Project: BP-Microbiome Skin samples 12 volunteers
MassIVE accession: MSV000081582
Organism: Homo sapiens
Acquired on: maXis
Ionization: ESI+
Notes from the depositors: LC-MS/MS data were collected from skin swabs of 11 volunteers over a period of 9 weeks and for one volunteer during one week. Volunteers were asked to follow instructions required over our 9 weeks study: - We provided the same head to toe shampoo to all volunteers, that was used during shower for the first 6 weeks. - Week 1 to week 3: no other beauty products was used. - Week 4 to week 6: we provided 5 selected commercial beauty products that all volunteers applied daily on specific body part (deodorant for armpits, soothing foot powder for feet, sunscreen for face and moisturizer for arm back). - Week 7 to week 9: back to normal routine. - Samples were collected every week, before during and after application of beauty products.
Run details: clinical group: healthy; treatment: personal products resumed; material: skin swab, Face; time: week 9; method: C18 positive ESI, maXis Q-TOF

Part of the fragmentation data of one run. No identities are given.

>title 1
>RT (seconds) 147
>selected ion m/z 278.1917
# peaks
(276.141,35)
(262.151,29)
(261.250,35)
(261.132,37)
(258.949,22)
(243.182,37)
(243.121,100)
(237.098,25)
(235.107,33)
(217.980,49)
(188.986,30)
(187.089,25)
(177.087,48)
(167.107,38)
(161.098,51)
(151.078,31)
(150.026,30)
(149.051,69)
(149.020,41)
(115.076,61)
(111.081,53)
(105.082,30)
//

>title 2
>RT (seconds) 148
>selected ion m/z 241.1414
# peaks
(241.142,100)
(237.101,15)
(226.132,11)
(225.108,10)
(223.133,15)
(222.114,16)
(222.091,20)
(205.084,15)
(197.134,18)
(195.124,6)
(165.089,7)
(164.079,17)
(154.980,13)
(153.088,16)
(141.091,14)
(137.075,21)
(132.102,30)
(113.072,6)
(107.082,6)
(84.047,21)
//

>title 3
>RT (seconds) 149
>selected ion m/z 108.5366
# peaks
(98.514,100)
(97.515,60)
(96.012,50)
(87.944,22)
(86.006,28)
//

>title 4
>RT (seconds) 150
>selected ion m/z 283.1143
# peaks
(283.117,100)
(281.132,38)
(267.076,30)
(266.141,37)
(265.250,46)
(265.143,50)
(265.066,36)
(263.059,20)
(261.039,50)
(256.055,56)
(247.063,22)
(239.037,45)
(221.937,35)
(209.114,42)
(187.111,37)
(168.075,52)
(159.078,46)
(133.106,52)
(125.061,43)
(122.850,45)
(118.964,57)
(97.098,44)
//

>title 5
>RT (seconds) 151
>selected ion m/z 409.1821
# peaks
(409.185,100)
(407.170,36)
(407.134,35)
(391.365,34)
(363.312,41)
(363.066,34)
(357.143,30)
(317.201,35)
(309.079,50)
(301.113,33)
(293.024,30)
(279.056,36)
(275.164,41)
(268.087,30)
(265.117,33)
(255.061,29)
(248.011,34)
(210.116,34)
(209.083,34)
(196.086,33)
(167.069,35)
(91.052,32)
//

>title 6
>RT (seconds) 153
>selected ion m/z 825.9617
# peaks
(825.963,100)
(757.604,23)
(736.895,26)
(713.157,29)
(693.950,26)
(581.940,21)
(565.969,20)
(563.107,23)
(469.920,21)
(468.189,21)
(452.021,22)
(381.153,22)
(341.947,28)
(337.889,22)
(335.071,29)
(332.884,21)
(265.043,27)
(259.083,24)
(245.896,20)
(236.019,26)
(201.126,30)
(181.056,30)
//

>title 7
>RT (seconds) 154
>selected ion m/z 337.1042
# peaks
(335.227,61)
(335.136,26)
(321.311,82)
(320.300,56)
(319.290,61)
(278.890,68)
(273.912,9)
(260.070,70)
(205.086,50)
(204.993,62)
(189.087,85)
(187.908,61)
(177.129,85)
(151.097,62)
(137.140,76)
(135.115,100)
(122.098,85)
(115.087,74)
//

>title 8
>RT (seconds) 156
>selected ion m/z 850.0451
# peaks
(850.036,26)
(847.937,14)
(809.003,20)
(808.004,100)
(774.141,15)
(699.200,19)
(678.943,17)
(676.978,14)
(579.355,15)
(547.196,15)
(509.235,20)
(504.973,14)
(490.221,22)
(416.919,13)
(416.838,25)
(337.166,18)
(275.969,14)
(273.074,17)
(265.150,14)
(256.973,19)
(212.926,16)
(155.982,15)
//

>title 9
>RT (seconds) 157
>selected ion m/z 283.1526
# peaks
(283.150,100)
(281.128,21)
(280.159,18)
(267.141,21)
(266.148,34)
(265.149,30)
(264.086,18)
(261.260,33)
(259.073,29)
(251.086,62)
(247.132,19)
(227.078,37)
(199.174,23)
(182.060,29)
(178.128,31)
(167.141,32)
(163.062,30)
(127.034,20)
(119.088,33)
(109.064,24)
(98.102,20)
(97.065,18)
//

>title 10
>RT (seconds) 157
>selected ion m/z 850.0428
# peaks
(809.006,22)
(807.998,100)
(715.133,27)
(693.974,19)
(684.335,23)
(676.009,18)
(655.997,20)
(563.955,21)
(543.964,20)
(534.942,18)
(531.170,19)
(452.947,27)
(427.050,21)
(414.224,18)
(360.332,18)
(344.112,18)
(322.966,17)
(299.926,20)
(266.008,19)
(239.086,17)
(226.907,19)
(185.949,24)
//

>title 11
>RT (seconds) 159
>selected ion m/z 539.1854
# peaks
(539.191,100)
(483.204,68)
(437.507,48)
(433.123,42)
(429.144,46)
(359.160,45)
(351.186,54)
(344.104,38)
(343.120,43)
(281.072,48)
(279.115,42)
(267.160,52)
(242.154,41)
(203.073,55)
(202.122,47)
(182.047,42)
(181.077,48)
(181.049,62)
(176.035,51)
(167.065,63)
(163.138,43)
(151.041,65)
//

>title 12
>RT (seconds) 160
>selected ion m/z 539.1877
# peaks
(539.190,100)
(526.986,27)
(524.206,22)
(524.165,24)
(483.183,24)
(425.220,23)
(386.109,21)
(379.230,22)
(377.171,23)
(346.235,24)
(343.117,21)
(316.119,20)
(315.134,21)
(305.128,27)
(267.161,19)
(255.127,22)
(233.084,19)
(211.062,24)
(210.082,25)
(189.055,23)
(175.039,41)
(133.990,32)
//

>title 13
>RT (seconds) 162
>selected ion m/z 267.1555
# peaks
(267.157,100)
(251.146,42)
(249.139,48)
(232.128,47)
(231.170,52)
(231.123,71)
(231.037,35)
(225.156,53)
(210.252,36)
(207.056,40)
(195.096,36)
(186.065,54)
(181.061,42)
(175.098,50)
(161.128,46)
(157.081,34)
(149.095,36)
(149.056,34)
(135.083,43)
(131.088,45)
(125.064,45)
(111.081,53)
//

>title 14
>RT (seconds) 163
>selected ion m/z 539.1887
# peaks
(539.187,100)
(491.018,28)
(479.270,28)
(473.240,36)
(462.106,28)
(452.025,28)
(451.955,32)
(362.146,31)
(362.048,27)
(351.228,35)
(338.098,31)
(324.146,32)
(316.126,31)
(285.183,29)
(278.024,26)
(215.148,37)
(209.071,28)
(199.070,35)
(176.038,28)
(175.039,46)
(158.092,34)
(156.079,26)
//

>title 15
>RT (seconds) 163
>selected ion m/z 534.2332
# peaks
(343.095,46)
(321.097,45)
(315.117,37)
(305.080,39)
(303.116,40)
(285.116,46)
(275.088,38)
(273.114,39)
(272.096,57)
(271.095,100)
(269.104,41)
(267.167,51)
(253.055,45)
(225.090,41)
(195.032,41)
(194.112,56)
(179.074,93)
(153.051,36)
(149.061,44)
(139.065,38)
(138.065,49)
(137.059,51)
//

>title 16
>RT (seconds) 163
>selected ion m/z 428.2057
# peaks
(428.209,100)
(426.237,31)
(412.184,36)
(412.042,24)
(389.978,35)
(389.241,26)
(387.118,22)
(334.053,28)
(313.016,27)
(309.110,18)
(305.101,25)
(277.107,18)
(273.985,25)
(261.145,30)
(255.127,25)
(213.079,36)
(201.008,34)
(184.071,52)
(159.071,36)
(140.052,35)
(126.066,35)
(104.104,19)
//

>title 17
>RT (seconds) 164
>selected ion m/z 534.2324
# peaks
(504.090,26)
(481.188,29)
(463.170,32)
(421.167,25)
(309.201,24)
(303.117,24)
(297.110,37)
(286.117,40)
(273.111,43)
(271.098,100)
(247.085,27)
(227.100,25)
(216.062,24)
(211.071,24)
(185.098,24)
(181.045,25)
(179.066,28)
(175.074,26)
(168.075,32)
(167.068,42)
(151.075,26)
(137.058,80)
//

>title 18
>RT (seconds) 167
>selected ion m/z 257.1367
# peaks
(257.135,100)
(244.968,4)
(240.157,6)
(240.064,13)
(239.142,4)
(230.249,12)
(221.084,11)
(163.072,16)
(149.095,5)
(139.112,6)
(139.072,13)
(133.085,10)
(125.095,11)
(113.063,7)
(109.062,9)
(105.033,15)
(90.006,6)
(89.068,14)
(87.059,10)
//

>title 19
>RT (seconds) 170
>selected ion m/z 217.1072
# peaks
(217.105,100)
(203.067,13)
(201.115,31)
(201.092,13)
(200.067,15)
(199.099,18)
(193.066,6)
(189.092,29)
(178.043,16)
(176.141,11)
(174.100,13)
(173.080,55)
(171.049,20)
(165.127,15)
(156.076,22)
(155.072,48)
(135.083,26)
(113.059,20)
(112.047,18)
(111.042,22)
(106.087,18)
(101.058,16)
//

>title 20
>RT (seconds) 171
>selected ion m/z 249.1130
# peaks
(234.096,56)
(231.122,77)
(228.061,68)
(215.128,86)
(213.164,65)
(203.090,58)
(203.070,65)
(193.113,60)
(191.182,73)
(187.092,37)
(187.070,44)
(185.112,54)
(161.095,57)
(159.086,100)
(157.074,89)
(149.980,58)
(131.088,80)
(122.985,7)
(82.069,63)
//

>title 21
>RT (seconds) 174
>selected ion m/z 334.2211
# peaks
(319.155,39)
(300.086,39)
(293.075,42)
(292.106,43)
(278.179,38)
(243.139,37)
(215.148,37)
(205.160,40)
(204.981,46)
(192.150,37)
(187.140,43)
(182.127,37)
(169.076,42)
(167.073,42)
(155.106,44)
(151.068,54)
(150.067,41)
(137.056,37)
(127.073,54)
(121.105,43)
(115.072,43)
(105.032,100)
//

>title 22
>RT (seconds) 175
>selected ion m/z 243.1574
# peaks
(243.158,43)
(241.212,63)
(239.858,39)
(227.114,100)
(226.922,57)
(225.112,71)
(209.155,46)
(209.132,50)
(208.104,43)
(207.138,54)
(207.101,45)
(191.182,72)
(191.149,50)
(175.203,57)
(173.125,72)
(156.994,52)
(155.106,42)
(150.104,42)
(143.108,44)
(132.986,56)
(121.098,51)
(109.099,69)
//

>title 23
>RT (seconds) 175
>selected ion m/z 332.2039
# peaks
(303.180,41)
(296.191,59)
(287.122,34)
(280.196,34)
(254.084,46)
(253.090,62)
(239.157,43)
(223.075,32)
(222.156,33)
(181.084,34)
(168.072,37)
(167.069,47)
(151.040,33)
(149.136,37)
(149.085,50)
(149.061,100)
(137.060,81)
(133.101,38)
(128.074,41)
(121.105,35)
(121.066,33)
(105.034,38)
//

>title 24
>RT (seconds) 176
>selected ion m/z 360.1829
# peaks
(344.112,17)
(343.205,18)
(343.102,39)
(327.095,17)
(321.945,19)
(299.147,18)
(229.095,19)
(207.038,21)
(204.080,20)
(201.129,20)
(193.080,17)
(181.049,100)
(181.021,17)
(168.080,21)
(167.071,42)
(163.077,53)
(160.133,18)
(153.085,17)
(127.077,18)
(125.099,26)
(121.098,35)
(105.035,17)
//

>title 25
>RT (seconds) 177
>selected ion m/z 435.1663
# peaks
(435.161,43)
(417.154,74)
(409.082,44)
(400.232,49)
(400.161,36)
(395.110,35)
(391.070,38)
(382.135,43)
(381.137,44)
(375.238,65)
(373.119,48)
(367.118,41)
(272.103,42)
(263.091,43)
(249.112,45)
(235.076,43)
(218.077,40)
(181.054,100)
(167.068,42)
(166.079,47)
(163.153,43)
(157.031,43)
//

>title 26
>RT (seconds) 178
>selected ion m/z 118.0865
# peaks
(118.088,100)
(102.053,20)
(100.996,24)
(84.031,24)
//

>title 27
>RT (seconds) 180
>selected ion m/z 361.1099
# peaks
(345.132,34)
(325.081,35)
(324.218,39)
(317.137,40)
(311.000,34)
(309.212,48)
(292.160,37)
(285.099,34)
(253.080,42)
(241.094,35)
(229.074,34)
(224.095,34)
(182.049,35)
(181.049,55)
(177.118,34)
(167.072,47)
(163.077,100)
(162.063,39)
(159.078,35)
(152.074,34)
(127.073,33)
(121.069,43)
//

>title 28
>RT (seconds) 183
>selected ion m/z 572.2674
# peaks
(569.189,59)
(538.549,58)
(469.175,44)
(421.151,76)
(391.956,53)
(375.181,87)
(369.228,50)
(365.145,46)
(357.140,47)
(343.150,46)
(331.116,49)
(325.164,44)
(313.136,57)
(268.166,56)
(237.013,50)
(229.131,47)
(227.761,44)
(219.101,100)
(201.089,48)
(181.050,48)
(176.099,48)
(141.065,48)
//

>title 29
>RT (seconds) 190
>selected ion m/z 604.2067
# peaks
(604.207,100)
(602.245,20)
(594.250,23)
(441.143,37)
(440.142,29)
(341.150,19)
(331.115,30)
(283.062,19)
(275.055,20)
(267.106,23)
(264.102,24)
(235.089,19)
(217.092,21)
(208.087,22)
(206.093,37)
(196.200,20)
(183.043,19)
(181.045,19)
(174.066,27)
(167.072,19)
(165.073,21)
(104.055,22)
//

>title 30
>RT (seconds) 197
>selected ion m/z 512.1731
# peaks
(498.482,33)
(490.195,35)
(455.154,31)
(405.087,30)
(380.148,40)
(343.135,30)
(343.106,35)
(337.167,28)
(335.155,37)
(331.131,30)
(325.100,42)
(321.129,30)
(271.058,31)
(249.115,30)
(227.066,39)
(199.056,88)
(191.077,30)
(182.052,35)
(181.082,37)
(181.049,100)
(140.067,44)
(123.038,27)
//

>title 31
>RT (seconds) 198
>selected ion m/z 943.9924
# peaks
(943.988,100)
(941.461,39)
(874.220,44)
(706.167,42)
(661.155,44)
(628.198,40)
(626.246,44)
(615.211,44)
(540.169,44)
(508.142,42)
(465.012,42)
(459.149,46)
(423.054,42)
(374.307,41)
(306.095,48)
(288.162,44)
(257.110,44)
(246.046,40)
(198.082,53)
(182.122,40)
(164.056,44)
(114.099,45)
//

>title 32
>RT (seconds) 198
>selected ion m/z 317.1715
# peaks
(315.194,27)
(315.112,24)
(283.192,45)
(282.203,27)
(282.139,30)
(279.142,22)
(271.025,29)
(266.151,30)
(260.041,29)
(257.118,36)
(247.126,23)
(223.105,29)
(220.107,27)
(212.080,39)
(211.166,30)
(191.107,34)
(187.105,23)
(181.120,24)
(173.997,24)
(171.073,31)
(113.061,22)
(107.051,100)
//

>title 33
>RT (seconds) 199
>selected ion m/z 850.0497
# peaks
(850.042,100)
(809.001,27)
(807.996,59)
(790.969,27)
(675.986,44)
(569.318,35)
(461.085,27)
(456.941,26)
(431.932,29)
(423.239,26)
(331.124,27)
(319.930,27)
(319.115,29)
(302.105,30)
(283.052,28)
(258.073,28)
(241.094,28)
(234.961,28)
(233.987,26)
(197.086,38)
(163.077,29)
(151.046,34)
//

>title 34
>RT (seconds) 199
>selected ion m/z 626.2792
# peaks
(623.200,46)
(531.376,49)
(526.781,40)
(501.131,44)
(477.234,42)
(381.165,46)
(357.166,79)
(352.172,40)
(339.162,48)
(315.161,57)
(297.141,58)
(280.141,62)
(279.130,100)
(275.151,42)
(233.077,49)
(219.892,40)
(211.071,40)
(209.086,44)
(171.117,43)
(161.098,41)
(99.079,46)
(97.026,45)
//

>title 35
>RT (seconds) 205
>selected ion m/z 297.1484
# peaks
(297.152,100)
(295.157,48)
(279.139,64)
(261.180,43)
(249.086,48)
(238.091,52)
(233.096,45)
(225.090,45)
(223.165,42)
(223.120,42)
(219.073,42)
(211.071,92)
(193.121,53)
(185.099,46)
(183.102,46)
(181.085,45)
(149.059,44)
(132.053,71)
(107.080,51)
(107.049,73)
(103.076,45)
(99.080,60)
//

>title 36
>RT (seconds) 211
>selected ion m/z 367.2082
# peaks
(367.214,100)
(365.239,53)
(365.190,66)
(365.137,78)
(337.181,35)
(307.160,33)
(283.149,35)
(283.118,31)
(256.055,44)
(251.164,35)
(251.130,85)
(251.066,31)
(249.086,32)
(233.118,33)
(222.126,38)
(215.189,59)
(199.129,33)
(195.099,42)
(169.115,48)
(167.110,38)
(161.085,35)
(136.062,49)
//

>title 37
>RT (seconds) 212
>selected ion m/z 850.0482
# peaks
(850.050,30)
(807.987,100)
(697.871,17)
(581.966,15)
(574.009,17)
(536.231,15)
(507.156,14)
(501.001,18)
(500.161,14)
(451.953,17)
(378.159,16)
(375.743,20)
(369.071,20)
(360.121,15)
(332.122,16)
(308.098,15)
(291.098,20)
(253.045,18)
(247.048,16)
(238.948,17)
(207.067,14)
(163.039,20)
//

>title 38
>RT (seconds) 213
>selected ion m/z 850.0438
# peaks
(850.043,30)
(847.266,20)
(808.008,100)
(779.172,21)
(640.278,21)
(636.089,26)
(524.038,23)
(443.168,23)
(385.130,20)
(359.115,24)
(348.978,25)
(328.960,20)
(326.129,23)
(299.927,22)
(299.109,20)
(283.102,22)
(249.102,31)
(207.063,30)
(205.049,20)
(197.089,25)
(183.062,21)
(182.052,21)
//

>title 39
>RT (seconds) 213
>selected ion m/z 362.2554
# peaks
(327.209,74)
(309.204,43)
(291.196,38)
(273.182,33)
(269.084,33)
(243.167,36)
(227.067,33)
(226.153,36)
(211.068,35)
(209.149,36)
(199.101,33)
(185.085,34)
(183.137,35)
(182.082,36)
(169.071,36)
(165.068,34)
(164.081,35)
(163.075,100)
(161.095,34)
(145.064,33)
(119.081,33)
(95.047,38)
//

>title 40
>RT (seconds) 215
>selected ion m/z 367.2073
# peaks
(367.202,100)
(365.201,70)
(365.137,46)
(354.979,43)
(351.228,52)
(350.253,39)
(349.710,42)
(349.202,45)
(333.130,43)
(309.170,35)
(271.120,41)
(267.157,46)
(253.147,37)
(233.114,34)
(199.154,48)
(183.164,54)
(183.102,47)
(153.085,39)
(140.054,42)
(133.972,35)
(126.936,44)
(101.062,50)
//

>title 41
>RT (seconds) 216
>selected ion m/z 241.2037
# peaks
(241.204,100)
(221.945,7)
(181.080,12)
(163.115,17)
(154.125,14)
(149.134,16)
(140.142,13)
(131.081,11)
(124.118,13)
(123.117,25)
(111.043,11)
//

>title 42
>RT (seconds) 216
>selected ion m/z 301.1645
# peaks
(285.277,32)
(284.277,32)
(284.163,43)
(282.106,47)
(268.944,38)
(267.040,31)
(265.144,35)
(253.153,33)
(246.164,61)
(213.112,39)
(209.155,33)
(206.161,32)
(195.102,51)
(183.102,37)
(183.076,46)
(182.068,35)
(169.077,48)
(152.069,39)
(141.091,34)
(137.060,100)
(122.037,35)
(100.047,52)
//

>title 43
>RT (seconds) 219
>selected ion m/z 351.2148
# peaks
(349.192,97)
(337.219,94)
(333.087,82)
(331.102,76)
(315.148,59)
(296.122,69)
(293.164,62)
(282.026,54)
(280.193,80)
(280.129,51)
(233.081,83)
(227.126,100)
(225.144,51)
(223.087,59)
(215.933,68)
(213.124,75)
(201.033,54)
(189.112,89)
(179.140,61)
(159.061,56)
(158.089,61)
(155.107,58)
//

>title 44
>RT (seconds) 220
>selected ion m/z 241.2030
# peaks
(241.203,100)
(235.040,5)
(225.144,4)
(225.112,8)
(223.119,4)
(212.115,6)
(207.098,6)
(200.166,5)
(195.127,4)
(193.155,6)
(185.115,5)
(179.167,7)
(179.103,3)
(167.069,5)
(165.101,6)
(165.074,5)
(156.991,6)
(148.085,4)
(141.148,5)
(125.130,4)
(123.116,18)
(85.034,7)
//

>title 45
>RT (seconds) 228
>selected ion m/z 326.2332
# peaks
(326.237,100)
(309.221,65)
(308.221,72)
(293.174,42)
(255.070,42)
(254.182,47)
(251.195,42)
(245.077,41)
(233.191,74)
(211.140,43)
(208.141,49)
(198.110,38)
(197.109,45)
(193.086,45)
(183.106,39)
(174.134,44)
(173.013,43)
(149.132,45)
(149.105,40)
(123.117,39)
(105.076,47)
(76.037,45)
//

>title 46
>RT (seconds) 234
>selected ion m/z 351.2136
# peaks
(351.212,100)
(349.199,32)
(349.171,25)
(338.094,32)
(335.286,26)
(324.286,40)
(315.184,23)
(295.254,26)
(292.055,35)
(246.005,26)
(221.159,28)
(216.062,37)
(211.127,54)
(179.114,22)
(152.076,32)
(151.097,26)
(151.046,27)
(143.105,31)
(133.097,23)
(123.080,25)
(99.042,27)
(76.041,25)
//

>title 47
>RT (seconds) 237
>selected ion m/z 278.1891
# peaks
(278.186,75)
(275.794,35)
(262.122,33)
(261.244,39)
(243.154,51)
(242.990,23)
(237.099,42)
(233.191,21)
(233.130,100)
(211.077,39)
(191.083,29)
(179.085,48)
(179.047,39)
(178.078,53)
(177.161,35)
(173.091,31)
(167.030,41)
(143.077,43)
(137.098,26)
(119.088,56)
(117.071,40)
(103.056,45)
//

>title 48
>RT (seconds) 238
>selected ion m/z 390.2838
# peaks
(373.169,38)
(373.066,37)
(372.275,48)
(371.114,37)
(355.264,61)
(354.264,100)
(337.245,34)
(336.249,46)
(315.264,35)
(308.249,57)
(279.231,81)
(262.064,39)
(261.264,37)
(233.188,40)
(174.144,35)
(173.152,35)
(169.115,37)
(167.113,34)
(145.100,36)
(142.125,38)
(133.090,43)
(107.089,38)
//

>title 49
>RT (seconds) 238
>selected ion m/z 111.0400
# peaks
(98.945,30)
(96.051,16)
(96.010,100)
(90.871,26)
//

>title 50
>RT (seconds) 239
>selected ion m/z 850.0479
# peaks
(850.045,46)
(847.277,30)
(824.271,20)
(808.000,100)
(694.703,20)
(602.234,20)
(532.036,20)
(458.136,21)
(416.238,21)
(341.183,20)
(327.005,20)
(325.121,23)
(311.173,20)
(309.139,21)
(303.106,19)
(277.153,19)
(267.125,24)
(256.072,22)
(208.997,22)
(181.056,22)
(177.063,20)
(161.058,23)
//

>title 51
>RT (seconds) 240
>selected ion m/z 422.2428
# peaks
(407.203,44)
(387.201,100)
(386.274,56)
(383.108,46)
(369.228,46)
(369.202,47)
(285.206,69)
(262.850,45)
(243.124,45)
(231.122,56)
(227.121,48)
(213.110,57)
(206.107,53)
(199.101,59)
(195.102,50)
(191.069,45)
(177.090,43)
(171.107,66)
(165.125,43)
(151.073,60)
(123.082,67)
(103.849,44)
//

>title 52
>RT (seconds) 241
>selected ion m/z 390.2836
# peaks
(374.230,47)
(373.217,100)
(354.270,84)
(345.167,43)
(339.177,43)
(318.222,55)
(300.063,54)
(278.100,45)
(271.172,46)
(246.945,44)
(230.162,49)
(200.129,44)
(199.082,44)
(195.094,42)
(175.114,48)
(171.102,46)
(151.080,46)
(149.030,50)
(125.095,46)
(111.075,51)
(99.045,47)
(85.069,43)
//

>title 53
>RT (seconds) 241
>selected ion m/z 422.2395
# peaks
(388.202,98)
(387.205,91)
(385.249,71)
(385.221,100)
(384.097,70)
(372.129,65)
(359.220,54)
(333.207,76)
(323.045,54)
(313.213,72)
(246.140,71)
(233.118,63)
(231.133,69)
(227.129,58)
(219.141,47)
(217.138,49)
(199.093,48)
(187.035,48)
(179.146,58)
(162.066,60)
(159.148,56)
(141.094,50)
//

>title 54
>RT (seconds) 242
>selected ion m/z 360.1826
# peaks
(352.209,32)
(341.183,26)
(325.194,40)
(305.207,38)
(281.209,32)
(276.078,28)
(271.208,30)
(261.193,28)
(259.170,26)
(243.183,27)
(241.088,28)
(220.937,29)
(191.074,26)
(181.109,35)
(165.079,30)
(163.076,100)
(159.103,34)
(156.106,24)
(141.112,26)
(137.057,29)
(121.061,26)
(113.093,33)
//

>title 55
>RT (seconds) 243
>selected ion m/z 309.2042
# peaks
(309.200,46)
(307.202,29)
(291.163,53)
(285.112,28)
(273.167,61)
(261.126,57)
(235.034,38)
(233.184,50)
(229.107,39)
(227.123,28)
(219.091,41)
(211.068,54)
(197.148,38)
(189.115,37)
(181.051,43)
(171.141,33)
(153.092,100)
(137.054,31)
(133.085,40)
(133.062,35)
(125.100,37)
(97.102,41)
//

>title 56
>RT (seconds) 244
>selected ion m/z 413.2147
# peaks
(413.215,100)
(411.264,43)
(411.232,44)
(397.259,36)
(396.226,49)
(379.210,48)
(365.164,34)
(357.271,34)
(344.138,36)
(326.193,31)
(307.139,33)
(298.010,34)
(287.160,35)
(245.199,33)
(227.126,37)
(219.170,42)
(216.138,39)
(195.099,35)
(163.072,36)
(131.045,38)
(113.066,35)
(107.091,31)
//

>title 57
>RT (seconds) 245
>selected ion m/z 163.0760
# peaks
(163.078,100)
(145.017,64)
(143.998,45)
(139.025,73)
(135.039,58)
(131.059,44)
(128.052,61)
(127.094,75)
(126.002,54)
(125.984,43)
(121.955,46)
(121.072,38)
(105.033,95)
(75.025,44)
//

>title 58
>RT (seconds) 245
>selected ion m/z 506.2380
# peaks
(472.259,73)
(458.715,74)
(438.864,68)
(357.207,75)
(313.171,75)
(309.205,71)
(309.180,80)
(309.145,100)
(252.013,82)
(250.123,70)
(243.142,86)
(239.071,74)
(238.957,70)
(210.122,82)
(207.064,73)
(201.098,70)
(189.117,79)
(188.113,90)
(168.042,66)
(155.121,78)
(146.108,69)
(113.059,75)
//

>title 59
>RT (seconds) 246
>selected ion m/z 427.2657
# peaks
(427.268,100)
(425.282,22)
(391.252,21)
(375.212,23)
(345.197,21)
(311.229,23)
(302.671,20)
(259.016,23)
(248.140,20)
(236.132,21)
(223.142,25)
(209.074,20)
(207.099,20)
(205.091,21)
(203.110,20)
(189.158,23)
(170.073,21)
(151.117,29)
(128.076,25)
(105.070,21)
(101.058,21)
(95.087,22)
//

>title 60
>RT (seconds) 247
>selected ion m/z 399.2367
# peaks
(399.232,100)
(397.216,49)
(383.166,34)
(360.242,40)
(357.106,59)
(352.127,37)
(331.221,67)
(296.187,42)
(291.152,53)
(285.159,38)
(261.138,52)
(259.144,57)
(245.136,40)
(227.189,58)
(222.064,38)
(213.109,41)
(174.102,40)
(165.086,34)
(153.093,41)
(135.120,46)
(123.086,65)
(109.066,52)
//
